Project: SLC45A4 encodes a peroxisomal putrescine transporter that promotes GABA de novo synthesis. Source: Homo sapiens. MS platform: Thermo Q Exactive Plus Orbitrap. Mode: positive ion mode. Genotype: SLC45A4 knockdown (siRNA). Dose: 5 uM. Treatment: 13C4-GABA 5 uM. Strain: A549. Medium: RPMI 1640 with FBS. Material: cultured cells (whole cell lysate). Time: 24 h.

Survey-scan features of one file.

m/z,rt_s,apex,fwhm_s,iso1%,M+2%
496.958,403,5.5e5,10,-,-
414.955,403,4.7e5,10,-,-
436.962,403,3.8e5,9,-,-
480.926,404,9.3e5,9,-,-
562.929,404,9.1e5,11,-,-
458.944,404,7.6e5,17,-,-
624.929,404,4.0e5,7,-,-
332.951,404,1.4e6,11,8,-
294.938,404,9.2e5,10,-,-
706.932,404,2.9e5,8,-,-
376.941,405,1.5e6,11,-,-
128.953,405,2.4e7,20,-,-
520.944,405,4.0e5,8,-,-
210.956,405,1.9e6,12,-,-
250.948,405,4.0e6,10,4,-
542.927,405,3.5e5,8,-,-
316.920,406,9.8e5,8,-,-
378.920,406,3.3e5,7,-,-
460.923,406,3.1e5,7,-,-
129.957,406,3.4e5,19,-,-
337.104,406,3.2e5,12,-,-
166.667,407,2.9e6,13,3,-
274.910,407,3.9e5,6,-,-
173.078,407,8.9e5,14,-,-
261.109,407,6.9e5,13,15,-
296.918,407,4.2e5,8,-,-
302.973,407,3.9e5,8,-,-
318.899,407,3.9e5,6,-,-
273.167,407,3.1e5,22,-,-
272.956,407,4.2e5,11,-,-
168.946,408,1.2e6,9,-,-
215.125,408,6.2e5,19,-,-
234.917,408,1.1e6,7,-,-
467.052,408,5.9e5,4,13,-
383.203,409,1.5e6,14,-,-
385.049,409,1.2e6,4,11,-
174.149,409,7.0e5,12,-,-
115.117,409,4.5e5,20,-,-
299.109,409,2.9e5,14,-,-
303.046,409,3.5e6,6,8,2
327.008,409,1.6e6,6,7,-
167.169,409,5.8e5,12,-,-
409.011,409,5.6e5,5,11,-
154.058,409,1.2e6,4,5,-
478.323,409,2.9e5,12,25,-
217.104,410,5.1e5,18,-,-
136.048,410,2.9e5,3,-,-
221.044,410,6.7e6,7,6,1
261.036,410,1.6e6,6,-,-
337.095,410,5.9e5,5,8,-
305.026,410,3.8e5,6,-,-
137.028,410,3.4e5,7,-,-
384.206,410,2.9e5,12,-,-
410.990,410,2.9e5,5,-,-
245.005,410,6.4e5,8,-,-
183.691,410,3.8e5,4,24,-
328.987,410,3.2e5,7,-,-
179.033,411,7.2e5,8,-,-
284.997,411,4.9e5,8,-,-
216.116,411,3.8e5,7,-,-
139.041,411,2.3e7,7,3,-
220.037,411,3.3e5,7,-,-
361.056,411,3.2e5,6,-,-
138.035,412,1.3e6,7,-,-
91.441,412,5.7e5,8,-,-
120.070,412,4.8e5,10,-,-
379.032,412,4.6e5,12,-,-
138.044,412,3.0e5,7,-,-
255.092,412,1.4e6,6,7,-
93.065,412,8.5e5,3,-,-
203.223,412,1.3e6,22,11,-
297.030,412,8.5e5,18,-,-
159.185,412,3.8e5,20,-,-
281.052,412,3.7e5,19,-,-
132.077,413,1.2e7,9,5,-
94.071,413,3.4e6,11,-,-
97.082,413,3.4e5,10,-,-
331.078,413,3.1e5,14,-,-
239.665,413,4.5e5,12,-,-
95.077,414,6.8e7,11,4,-
94.081,414,7.3e5,11,-,-
256.053,414,6.6e5,16,10,-
91.052,414,4.1e5,10,-,-
146.165,414,4.1e6,22,8,-
100.112,414,1.4e6,23,-,-
114.128,414,1.3e6,16,-,-
110.027,414,9.8e5,9,-,-
90.055,414,2.9e5,11,-,-
98.087,415,5.2e5,10,-,-
132.066,415,1.3e6,13,-,-
92.059,415,5.4e5,10,-,-
107.120,415,3.8e5,16,-,-
187.191,416,3.2e5,24,-,-
215.027,416,3.1e5,15,-,-
199.049,416,4.2e5,17,-,-
194.122,421,7.6e5,11,-,-
168.154,421,2.6e6,16,19,-
195.624,421,1.1e6,15,23,-
154.645,421,5.8e5,17,19,-
151.083,421,3.0e5,10,-,-
195.128,422,4.6e6,11,8,1
199.001,422,8.5e5,21,8,40
199.999,422,4.7e5,23,-,-
167.048,422,7.1e5,21,-,-
184.045,423,7.4e5,22,11,-
200.023,424,2.9e6,19,7,-
241.049,424,1.3e6,19,9,-
72.081,424,8.5e5,24,-,-
181.028,424,1.1e7,20,6,-
165.051,424,4.9e6,23,11,-
140.002,424,3.9e6,20,4,1
222.055,424,5.5e5,18,11,-
225.072,424,5.1e5,19,-,-
124.024,424,3.6e5,20,13,-
98.976,424,3.5e5,18,-,-
146.092,425,2.9e5,10,-,-
89.108,425,1.7e6,24,-,-
158.012,425,4.8e5,21,-,-
162.112,428,2.2e6,9,8,-
129.066,433,8.6e5,10,5,-
120.066,437,3.8e5,21,-,-
406.279,439,7.5e5,78,-,-
360.180,439,3.6e5,331,-,-
122.081,445,9.4e5,28,4,-
168.154,445,4.2e5,9,-,-
79.044,446,2.2e6,13,-,-
90.055,450,6.0e6,9,3,-
90.073,464,4.3e5,2,-,-
86.061,464,3.4e5,2,-,-
88.070,465,2.9e5,2,-,-
274.051,465,2.9e5,29,9,-
89.067,466,9.5e5,2,-,-
88.070,466,6.0e5,1,-,-
361.221,467,5.3e5,339,-,-
148.080,468,3.2e5,14,13,-
345.143,469,3.1e5,15,-,-
135.072,469,3.2e6,15,-,-
130.050,469,1.5e6,15,6,-
378.248,469,8.4e5,338,-,-
152.089,469,5.6e5,14,-,-
191.051,469,4.5e5,13,-,-
233.075,469,3.0e5,24,-,-
147.076,469,5.3e6,14,-,-
198.065,469,1.3e6,20,-,-
154.102,470,6.4e7,14,-,-
153.095,470,1.0e7,15,-,-
169.058,470,1.3e6,12,6,-
177.087,470,8.8e5,12,-,-
88.061,470,6.1e5,14,-,-
136.078,470,1.4e7,15,-,-
192.057,470,2.8e6,13,6,7
87.045,470,1.7e6,12,-,-
89.067,470,1.5e6,13,-,-
158.073,470,5.3e5,13,9,-
351.159,470,4.1e5,11,-,-
329.178,470,7.3e5,9,-,-
107.081,470,5.2e5,11,-,-
176.084,471,1.5e7,13,-,-
158.060,471,4.1e5,12,7,-
104.071,471,9.4e6,11,5,1
108.084,471,8.4e6,11,-,-
90.074,471,2.5e6,12,-,-
175.077,471,2.4e6,13,-,-
107.100,471,1.5e6,14,5,-
86.061,471,1.5e6,11,-,-
91.058,471,1.3e6,11,-,-
84.045,471,5.0e5,16,-,-
212.155,471,4.6e5,17,-,-
87.064,472,6.1e5,14,-,-
168.154,472,3.7e5,15,-,-
88.070,472,1.0e6,13,-,-
137.082,472,7.7e5,15,15,-
156.106,472,5.4e5,14,-,-
89.076,472,3.4e5,13,-,-
155.105,472,3.6e6,15,2,-
146.117,476,5.8e5,12,-,-
419.274,477,3.4e5,103,25,-
110.057,481,7.2e5,19,-,-
133.061,490,8.0e5,24,-,-
136.078,496,1.3e6,5,-,-
258.110,501,3.6e5,7,9,-
136.078,503,5.7e5,2,-,-
262.981,511,5.4e5,38,-,-
188.175,515,6.9e5,46,-,-
184.045,525,2.9e5,66,-,-
98.976,525,3.0e5,68,-,-
227.033,528,6.7e5,6,9,-
268.010,528,4.1e5,7,10,-
192.024,528,5.2e5,5,6,-
355.042,528,3.0e5,4,13,-
333.060,529,4.7e5,5,11,-
148.060,530,2.3e7,7,-,-
130.050,530,2.5e6,7,5,-
84.045,530,1.4e6,8,5,-
102.055,530,5.7e5,7,5,-
149.064,531,1.3e6,7,14,-
493.090,531,3.7e5,5,17,-
122.081,532,6.2e5,169,-,-
168.154,532,3.7e5,13,20,-
653.121,533,3.7e5,8,26,11
